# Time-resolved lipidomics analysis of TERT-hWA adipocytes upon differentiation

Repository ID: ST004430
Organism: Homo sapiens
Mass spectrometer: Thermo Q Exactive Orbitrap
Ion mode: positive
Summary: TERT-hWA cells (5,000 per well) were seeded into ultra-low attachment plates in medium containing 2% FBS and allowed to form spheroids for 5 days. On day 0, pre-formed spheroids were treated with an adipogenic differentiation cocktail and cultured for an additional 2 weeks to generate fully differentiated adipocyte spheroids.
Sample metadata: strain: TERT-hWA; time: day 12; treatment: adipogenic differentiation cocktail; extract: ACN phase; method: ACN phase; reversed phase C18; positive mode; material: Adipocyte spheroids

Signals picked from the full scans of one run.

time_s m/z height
268 441.301 8.1e4
268 313.162 3.1e4
268 285.131 2.8e4
268 285.064 2.5e4
268 331.203 2.4e4
268 308.207 2.4e4
274 391.342 6.7e4
274 314.306 3.4e4
276 1008.742 9.2e4
276 328.248 2.5e4
279 964.715 1.2e5
279 425.306 8.7e4
279 546.355 4.9e4
281 392.374 1.6e5
281 347.316 1.1e5
281 486.359 4.5e4
281 622.773 4.1e4
281 369.298 3.7e4
281 280.097 2.6e4
284 920.689 1.4e5
284 482.325 1.0e5
284 292.864 5.6e4
284 604.791 3.3e4
287 386.327 1.1e5
287 385.235 8.0e4
287 482.856 4.1e4
289 325.271 6.9e4
289 379.282 5.0e4
289 422.304 2.7e4
289 314.233 2.6e4
292 563.404 1.4e5
295 548.394 1.6e5
295 510.437 9.0e4
295 488.374 6.3e4
295 450.380 5.4e4
295 496.827 3.7e4
297 792.063 1.2e5
300 429.406 1.5e5
300 519.044 1.2e5
300 770.551 7.7e4
300 406.352 6.4e4
300 906.574 3.9e4
300 265.180 3.0e4
300 299.147 2.8e4
303 384.348 1.6e5
303 363.253 1.4e5
303 466.411 8.1e4
303 385.873 3.8e4
303 317.886 3.3e4
303 292.212 3.1e4
303 276.217 2.9e4
306 374.327 5.5e4
306 486.798 3.4e4
306 420.260 3.2e4
306 379.361 2.9e4
308 358.854 1.3e5
308 340.394 1.3e5
308 271.227 3.4e4
308 340.931 2.9e4
311 377.269 7.8e4
311 927.503 6.3e4
311 911.528 4.7e4
311 273.139 2.9e4
314 399.251 6.2e4
314 444.323 6.1e4
314 261.110 4.0e4
314 406.244 3.4e4
314 332.916 3.2e4
316 317.305 1.6e5
316 362.363 1.0e5
316 399.267 4.3e4
316 620.776 3.6e4
316 495.834 3.0e4
316 337.314 2.8e4
319 251.164 3.5e4
321 339.288 4.9e4
321 357.300 3.9e4
321 360.238 3.7e4
321 719.854 3.5e4
321 538.800 3.4e4
324 818.781 3.4e4
327 611.372 1.7e5
327 290.867 1.5e5
327 752.791 3.4e4
327 330.264 3.0e4
327 251.127 2.9e4
329 310.311 6.3e4
329 484.801 4.9e4
329 413.304 3.6e4
329 427.847 3.2e4
332 524.453 1.7e5
332 494.830 1.0e5
332 327.142 3.8e4
332 449.338 3.1e4
335 413.244 5.5e4
335 362.327 5.4e4
335 428.839 4.8e4
338 871.562 8.2e4
338 819.518 8.0e4
338 708.821 6.2e4
338 276.119 5.5e4
338 319.285 3.4e4
338 290.160 3.3e4
338 252.181 3.0e4
340 504.859 1.3e5
340 480.841 9.3e4
340 798.590 7.1e4
340 473.322 7.1e4
340 261.149 6.6e4
340 350.218 6.2e4
340 694.833 5.7e4
340 308.207 4.8e4
343 481.256 1.0e5
343 290.196 8.4e4
343 478.353 8.2e4
343 373.070 4.9e4
343 502.411 4.7e4
343 286.274 4.1e4
343 552.789 4.0e4
343 360.238 3.9e4
343 436.303 3.9e4
343 375.844 3.5e4
343 251.164 3.4e4
343 327.178 3.0e4
346 479.393 1.1e5
346 520.364 6.4e4
346 364.234 5.9e4
346 301.901 5.4e4
346 524.395 5.4e4
346 392.266 5.0e4
346 646.460 4.5e4
346 388.255 4.2e4
346 332.916 4.1e4
346 288.254 3.9e4
346 307.857 3.5e4
346 271.227 3.4e4
346 406.244 3.3e4
348 472.436 1.5e5
348 430.390 1.3e5
348 444.405 1.2e5
348 458.421 9.7e4
348 405.300 7.3e4
348 630.805 6.7e4
348 360.851 5.1e4
348 491.349 4.2e4
348 507.369 3.9e4
351 420.369 1.1e5
351 461.364 1.1e5
351 562.818 9.6e4
351 286.907 6.1e4
351 299.147 4.2e4
351 288.956 3.8e4
351 276.217 3.1e4
354 427.282 5.6e4
354 470.813 4.5e4
354 381.341 3.6e4
354 557.446 3.3e4
354 332.243 3.0e4
357 567.322 1.6e5
357 401.342 1.4e5
357 592.403 5.9e4
357 698.792 5.6e4
357 298.311 5.0e4
357 259.206 3.5e4
357 564.814 3.4e4
357 523.314 3.3e4
357 421.889 3.2e4
357 472.489 3.2e4
357 340.212 3.1e4
359 546.408 1.2e5
359 1131.619 5.7e4
359 538.800 3.9e4
359 276.181 3.1e4
362 478.411 7.2e4
362 540.143 5.9e4
365 772.615 9.8e4
365 532.392 9.8e4
365 522.312 9.5e4
365 371.101 5.2e4
365 506.210 4.9e4
365 313.236 2.7e4
365 886.768 2.6e4
368 490.345 1.1e5
368 518.376 8.5e4
368 955.571 6.6e4
368 583.296 5.1e4
368 391.108 2.6e4
370 294.264 3.4e4
373 539.146 1.1e5
373 728.589 8.9e4
373 310.913 4.1e4
376 730.246 1.7e5
376 519.361 1.5e5
376 478.336 1.2e5
376 561.427 9.2e4
376 831.575 5.8e4
376 482.325 5.5e4
376 533.397 3.7e4
376 504.321 3.2e4
376 434.385 3.0e4
